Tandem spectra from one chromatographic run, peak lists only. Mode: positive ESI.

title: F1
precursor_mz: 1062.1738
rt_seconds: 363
peak_mz: [726.135, 727.061, 726.385, 724.335, 725.297, 626.055, 554.007]
abundance: [100, 28, 11, 10, 5, 3, 3]

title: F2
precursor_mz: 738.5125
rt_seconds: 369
peak_mz: [565.997, 638.041, 706.087, 566.974, 639.017, 707.108, 688.020, 533.955, 606.034, 640.022, 610.133, 689.105, 567.978, 674.014, 704.173, 564.049, 465.873, 675.021, 607.053, 565.125, 708.075, 607.996, 635.968, 437.842]
abundance: [100, 88, 54, 42, 34, 21, 13, 11, 9, 9, 7, 7, 7, 7, 6, 6, 5, 4, 4, 4, 4, 4, 4, 4]

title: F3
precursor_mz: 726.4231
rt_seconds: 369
peak_mz: [626.048, 553.988, 694.068, 627.026, 554.953, 662.013, 594.006, 695.068, 663.022, 453.870, 521.972, 525.935, 598.016, 551.997, 594.972, 624.013, 561.968, 629.960, 693.125, 692.109, 628.032]
abundance: [100, 99, 57, 32, 32, 16, 14, 13, 8, 8, 8, 7, 7, 7, 5, 5, 4, 3, 3, 3, 3]

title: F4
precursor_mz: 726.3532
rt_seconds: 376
peak_mz: [553.975, 626.055, 694.084, 627.018, 554.993, 662.054, 695.067, 594.026, 521.928, 598.012, 552.005, 692.070, 663.068, 453.872, 525.963, 624.042, 595.033, 381.821, 707.157, 489.894, 561.967, 709.110, 526.922, 598.996, 693.104, 552.921]
abundance: [100, 96, 65, 34, 29, 20, 18, 12, 12, 8, 8, 7, 7, 7, 6, 6, 5, 5, 4, 3, 3, 3, 3, 3, 3, 3]

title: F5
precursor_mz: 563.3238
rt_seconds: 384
peak_mz: [530.995, 545.008, 531.997, 545.998, 512.987, 494.992, 514.002, 348.946, 499.014, 390.847, 542.990, 526.951, 380.921]
abundance: [100, 47, 33, 16, 15, 5, 5, 5, 4, 4, 4, 4, 3]

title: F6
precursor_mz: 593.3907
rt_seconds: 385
peak_mz: [190.982, 573.052, 561.027, 575.078, 574.103, 576.047, 428.895, 562.030, 175.969, 559.044, 191.932, 549.020, 549.958, 530.870, 555.036, 547.119, 256.916, 430.023, 551.041, 336.949, 432.086, 287.972, 531.087, 511.009, 560.097, 557.085, 287.012, 520.888, 506.904, 563.164, 530.051, 288.880, 310.953, 557.906, 360.966, 573.479]
abundance: [100, 38, 35, 30, 22, 15, 14, 11, 11, 9, 8, 7, 7, 6, 6, 6, 6, 6, 5, 5, 5, 5, 5, 5, 5, 4, 4, 4, 4, 4, 4, 4, 4, 4, 4, 3]

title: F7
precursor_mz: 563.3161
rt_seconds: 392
peak_mz: [530.978, 545.006, 542.987, 531.978, 545.985, 513.041, 544.049, 498.891, 402.890, 526.982, 485.031, 348.830, 533.985, 390.894, 514.955, 514.067, 482.940, 304.967, 479.882, 494.964, 524.852]
abundance: [100, 65, 27, 23, 16, 15, 12, 7, 5, 5, 4, 4, 4, 4, 4, 4, 3, 3, 3, 3, 3]

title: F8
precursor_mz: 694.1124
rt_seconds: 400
peak_mz: [675.162, 593.969, 662.042, 521.945, 503.021, 674.166, 657.171, 677.071, 661.151, 676.160, 504.001, 663.028, 594.950, 592.026, 673.187, 660.086, 630.023, 645.156, 554.984, 565.984, 485.046, 522.932, 659.073, 553.932, 639.140, 520.048, 643.124, 563.939, 647.124, 531.011, 619.120, 609.998, 630.961, 678.052, 526.969, 602.042]
abundance: [100, 69, 64, 56, 51, 41, 31, 30, 22, 22, 22, 18, 17, 17, 16, 15, 13, 13, 13, 13, 10, 10, 10, 9, 9, 9, 9, 8, 8, 8, 8, 8, 8, 7, 7, 7]

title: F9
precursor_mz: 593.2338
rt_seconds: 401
peak_mz: [573.093, 190.968, 575.079, 560.984, 574.131, 576.075, 557.193, 558.991, 175.905, 509.045, 547.039, 476.901, 542.977, 408.866, 424.902, 428.945, 409.996, 322.985, 536.908, 561.987, 377.014, 533.121, 380.971, 531.074, 345.835, 562.909, 326.949, 548.815, 464.858, 575.363, 427.042, 192.140, 384.862, 491.947, 422.960, 441.680]
abundance: [100, 83, 53, 33, 30, 26, 20, 19, 19, 18, 13, 13, 12, 12, 11, 10, 8, 8, 8, 8, 8, 7, 7, 7, 6, 6, 6, 6, 6, 6, 6, 6, 6, 6, 5, 5]

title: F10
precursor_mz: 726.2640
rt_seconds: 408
peak_mz: [626.009, 553.965, 694.071, 554.989, 626.999, 707.166, 695.080, 706.169, 662.056, 594.044, 519.067, 663.110, 624.087, 521.880, 705.173, 692.122, 708.200, 453.837, 691.166, 693.072, 551.960, 522.952, 525.963, 595.029, 676.054, 709.077, 625.080, 689.176, 389.040, 381.814, 653.047, 561.985, 553.087, 690.111, 688.240, 597.952]
abundance: [100, 97, 86, 29, 26, 24, 18, 17, 16, 16, 14, 13, 13, 12, 12, 9, 8, 7, 7, 7, 7, 6, 6, 6, 5, 5, 5, 4, 4, 4, 4, 4, 4, 4, 4, 4]

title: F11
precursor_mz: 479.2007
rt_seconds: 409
peak_mz: [460.996, 432.987, 451.033, 433.974, 406.966, 461.975, 452.021, 459.039, 322.923, 376.978, 388.975, 442.942, 460.007, 404.910, 415.013, 304.866, 378.053, 320.994, 434.946, 449.945, 334.990]
abundance: [100, 79, 35, 18, 15, 14, 13, 11, 11, 9, 7, 5, 5, 5, 4, 4, 4, 4, 4, 3, 3]

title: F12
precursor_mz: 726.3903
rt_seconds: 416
peak_mz: [626.050, 554.006, 694.075, 707.174, 555.002, 695.105, 627.045, 662.057, 708.183, 706.118, 594.036, 692.118, 693.209, 705.174, 709.180, 552.030, 522.006, 624.028, 598.096, 689.237, 663.083, 562.019, 688.231, 525.892, 563.013, 566.038, 594.997, 453.828, 522.953, 681.237, 635.095, 535.021, 630.042, 625.138, 691.225, 651.085]
abundance: [100, 93, 78, 34, 29, 29, 25, 20, 19, 17, 15, 11, 11, 10, 10, 10, 10, 9, 9, 8, 7, 6, 6, 6, 5, 5, 5, 5, 5, 5, 5, 5, 4, 4, 4, 4]

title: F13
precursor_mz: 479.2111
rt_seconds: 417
peak_mz: [458.990, 460.981, 433.020, 322.963, 462.013, 304.943, 404.957, 460.014, 451.012, 433.990, 406.932, 443.069, 415.016, 440.945, 448.938, 443.998, 262.931, 376.980, 451.986, 230.883, 430.924, 294.895, 420.910, 364.921, 423.007, 407.821, 273.014, 455.476, 458.224, 323.922, 282.933, 401.013, 381.066, 373.019, 462.851, 229.015]
abundance: [100, 87, 48, 27, 25, 20, 19, 17, 17, 11, 11, 10, 10, 9, 8, 7, 7, 7, 6, 6, 6, 6, 6, 5, 5, 5, 5, 5, 5, 5, 5, 5, 4, 4, 4, 4]

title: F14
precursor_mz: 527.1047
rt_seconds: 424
peak_mz: [336.937, 509.019, 337.972, 495.034, 507.055, 318.977, 510.051, 304.913, 493.034, 221.012, 508.095, 475.101, 277.015, 438.936, 496.019, 448.962]
abundance: [100, 26, 19, 14, 11, 11, 8, 7, 6, 5, 5, 3, 3, 3, 3, 3]

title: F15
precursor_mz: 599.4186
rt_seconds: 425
peak_mz: [581.078, 579.050, 525.010, 582.027, 563.118, 511.026, 231.000, 580.135, 350.927, 217.005, 567.047, 526.028, 565.019, 452.964, 552.947, 348.941, 564.119, 366.984, 277.014, 512.069, 565.998, 304.864, 547.053, 526.975, 561.034]
abundance: [100, 28, 25, 24, 19, 14, 14, 14, 11, 10, 10, 10, 8, 7, 6, 5, 5, 4, 4, 4, 4, 3, 3, 3, 3]

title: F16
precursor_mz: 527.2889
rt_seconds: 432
peak_mz: [509.026, 510.032, 491.037, 336.938, 304.909, 507.051, 434.947, 452.965, 463.011, 322.956, 206.938, 494.983, 473.007, 491.984, 454.942, 318.978]
abundance: [100, 29, 22, 21, 11, 9, 7, 6, 6, 5, 5, 5, 4, 4, 4, 4]

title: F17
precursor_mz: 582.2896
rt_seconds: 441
peak_mz: [409.844, 481.887, 549.974, 551.025, 563.023, 454.917, 482.924, 565.058, 453.892, 510.935, 564.055, 451.868, 517.874, 561.993, 547.986, 410.845, 518.929, 450.813, 449.894, 533.117, 526.965, 551.990, 501.001, 397.784, 424.926, 535.068, 545.069, 479.962, 498.916, 422.869, 442.987, 425.861, 452.924, 417.889, 421.782, 263.074]
abundance: [100, 90, 87, 48, 48, 38, 33, 31, 26, 26, 23, 23, 23, 21, 20, 20, 17, 12, 12, 11, 11, 11, 11, 9, 9, 9, 8, 7, 7, 7, 7, 7, 7, 7, 6, 6]

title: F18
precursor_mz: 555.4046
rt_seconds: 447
peak_mz: [537.104, 233.051, 523.086, 505.106, 322.944, 304.948, 538.103, 535.043, 206.947, 290.913, 428.953, 215.063, 506.097, 159.036, 272.922, 524.151, 262.974, 351.018, 233.990, 288.985, 302.918, 191.938, 536.014, 487.024, 476.986, 252.989, 360.944, 303.901, 285.104, 188.955, 251.077, 390.928, 190.922, 316.834, 491.520, 352.036]
abundance: [100, 83, 78, 74, 68, 56, 32, 31, 30, 29, 22, 22, 20, 20, 18, 18, 18, 15, 9, 9, 8, 8, 7, 7, 7, 7, 6, 6, 6, 6, 5, 5, 5, 5, 5, 5]

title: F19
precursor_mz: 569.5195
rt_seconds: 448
peak_mz: [533.062, 534.046, 211.006, 551.078, 247.022, 501.033, 515.067, 304.961, 229.046, 537.039, 212.024, 206.973, 519.057, 502.023, 552.142, 322.952, 248.070, 171.002, 290.924, 305.917, 195.967, 516.079, 191.945, 229.954, 272.965]
abundance: [100, 36, 33, 29, 26, 21, 18, 15, 11, 8, 8, 8, 7, 7, 6, 6, 5, 5, 5, 4, 4, 3, 3, 3, 3]

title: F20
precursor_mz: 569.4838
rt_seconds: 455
peak_mz: [533.051, 551.040, 534.031, 210.963, 247.006, 552.088, 537.073, 305.013, 206.948, 501.038, 549.002, 515.035, 519.003, 502.009, 229.033, 322.947, 212.030, 483.076, 247.992, 516.014, 535.068, 336.955, 485.194, 318.918, 291.021, 505.104, 170.989, 520.097, 305.925, 538.066, 196.014, 220.957, 196.933]
abundance: [100, 31, 27, 26, 24, 17, 15, 15, 14, 14, 11, 10, 9, 8, 8, 6, 6, 5, 5, 5, 4, 4, 4, 4, 4, 4, 4, 4, 3, 3, 3, 3, 3]

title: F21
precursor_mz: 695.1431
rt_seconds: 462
peak_mz: [505.018, 675.188, 506.020, 677.162, 486.995, 594.021, 676.088, 521.903, 662.110, 663.059, 664.093, 513.061, 659.103, 322.940, 594.951, 678.129, 661.076, 647.047, 596.021, 522.949, 650.151, 657.112, 643.102]
abundance: [100, 25, 20, 19, 11, 11, 10, 8, 8, 6, 6, 5, 5, 5, 5, 4, 4, 3, 3, 3, 3, 3, 3]

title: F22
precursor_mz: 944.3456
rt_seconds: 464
peak_mz: [926.306, 927.263, 923.397, 924.373, 925.341, 886.313, 590.062, 818.212, 909.208, 885.166, 712.086]
abundance: [100, 45, 18, 18, 16, 5, 5, 4, 4, 3, 3]

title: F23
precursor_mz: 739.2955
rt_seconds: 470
peak_mz: [549.015, 531.018, 721.147, 550.023, 719.188, 532.019, 722.098, 720.235, 625.053, 656.050, 703.169, 707.147, 516.958, 513.025, 627.076, 488.987, 543.017, 626.092, 693.173, 705.091, 529.013, 479.020, 694.143, 537.100, 336.964, 565.062, 685.072, 657.076, 509.045, 701.109, 708.153, 366.944, 402.988]
abundance: [100, 79, 75, 26, 25, 15, 15, 13, 12, 12, 11, 11, 10, 9, 8, 8, 7, 6, 6, 6, 5, 4, 4, 4, 4, 4, 4, 4, 4, 4, 3, 3, 3]

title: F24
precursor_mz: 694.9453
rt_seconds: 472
peak_mz: [675.141, 677.143, 676.207, 504.962, 521.913, 662.083, 593.980, 659.134, 511.028, 596.085, 594.975, 661.148, 657.159, 663.075, 505.959, 678.162, 553.913, 621.158, 566.035, 632.066, 520.923, 444.950, 522.948, 491.056, 446.895, 658.173, 631.135, 591.154, 438.973, 341.012, 425.876, 473.124, 621.933, 555.127, 503.860, 663.281]
abundance: [100, 96, 54, 49, 31, 31, 27, 25, 21, 19, 18, 18, 14, 13, 12, 12, 12, 11, 10, 10, 10, 10, 9, 9, 9, 9, 8, 8, 8, 8, 8, 8, 7, 7, 7, 7]

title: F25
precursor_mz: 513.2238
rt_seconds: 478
peak_mz: [322.942, 494.970, 190.977, 304.974, 316.948, 480.968, 302.917, 323.922, 336.877, 495.985, 334.940, 462.935, 290.985, 272.946, 305.938, 284.960, 482.069, 262.964, 452.984, 173.021, 288.956, 191.997, 275.038, 337.871, 308.987, 294.900, 206.985, 454.969, 463.957, 477.869, 317.937, 493.166]
abundance: [100, 88, 40, 36, 33, 24, 20, 20, 18, 17, 16, 16, 13, 7, 7, 7, 5, 5, 5, 4, 4, 4, 4, 4, 4, 3, 3, 3, 3, 3, 3, 3]

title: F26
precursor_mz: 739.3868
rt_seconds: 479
peak_mz: [719.192, 721.142, 531.008, 549.025, 625.057, 720.181, 656.161, 550.071, 705.135, 722.087, 657.124, 627.017, 655.049, 707.093, 626.085, 437.026, 707.356, 569.139, 691.102, 486.980, 701.149, 555.053, 703.054, 322.988, 304.907, 336.964, 565.039, 702.158, 505.075, 565.882, 401.014, 706.148, 392.894, 677.071, 603.143, 638.276]
abundance: [100, 88, 61, 60, 50, 49, 29, 28, 25, 19, 17, 16, 15, 13, 13, 11, 11, 10, 10, 10, 10, 9, 9, 9, 8, 8, 8, 8, 8, 8, 8, 8, 7, 7, 7, 7]

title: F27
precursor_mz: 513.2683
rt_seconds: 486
peak_mz: [322.951, 494.996, 304.951, 190.991, 316.920, 496.045, 302.947, 323.939, 480.952, 336.894, 290.887, 334.924, 272.906, 462.956, 206.962, 305.901, 337.953, 481.970, 191.945, 172.993, 273.894, 263.035, 463.936, 288.948, 189.927, 303.885]
abundance: [100, 84, 46, 36, 24, 23, 21, 19, 18, 18, 14, 13, 12, 9, 8, 8, 7, 6, 6, 4, 4, 4, 4, 4, 3, 3]

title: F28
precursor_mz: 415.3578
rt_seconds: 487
peak_mz: [119.057, 294.905, 396.986, 132.983, 258.930, 120.049, 278.958, 276.930, 117.136, 127.018, 144.967, 397.904, 246.835]
abundance: [100, 24, 19, 16, 8, 8, 7, 6, 4, 4, 3, 3, 3]

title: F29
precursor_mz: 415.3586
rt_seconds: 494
peak_mz: [119.070, 294.907, 132.985, 278.927, 396.853, 370.954, 120.064, 115.046, 397.904, 116.985, 395.074, 246.949, 329.178, 127.028, 276.811, 258.309, 270.928, 383.041, 381.054, 252.116, 264.781, 381.990, 115.991, 397.061, 258.927]
abundance: [100, 64, 39, 19, 16, 14, 14, 10, 8, 8, 7, 6, 5, 5, 5, 5, 4, 4, 4, 4, 4, 4, 3, 3, 3]

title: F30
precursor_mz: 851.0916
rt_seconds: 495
peak_mz: [436.992, 831.267, 833.252, 830.282, 832.203, 816.300, 336.960, 817.181, 813.265, 819.300, 818.182]
abundance: [100, 27, 12, 9, 9, 5, 4, 4, 4, 4, 3]

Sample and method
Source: Fungi
MS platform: amaZon X
Preparation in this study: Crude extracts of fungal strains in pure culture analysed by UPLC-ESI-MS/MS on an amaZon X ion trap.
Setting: root endosphere isolate
Material: crude extract of pure fungal culture
Method: UPLC-ESI-MS/MS, amaZon X
Study: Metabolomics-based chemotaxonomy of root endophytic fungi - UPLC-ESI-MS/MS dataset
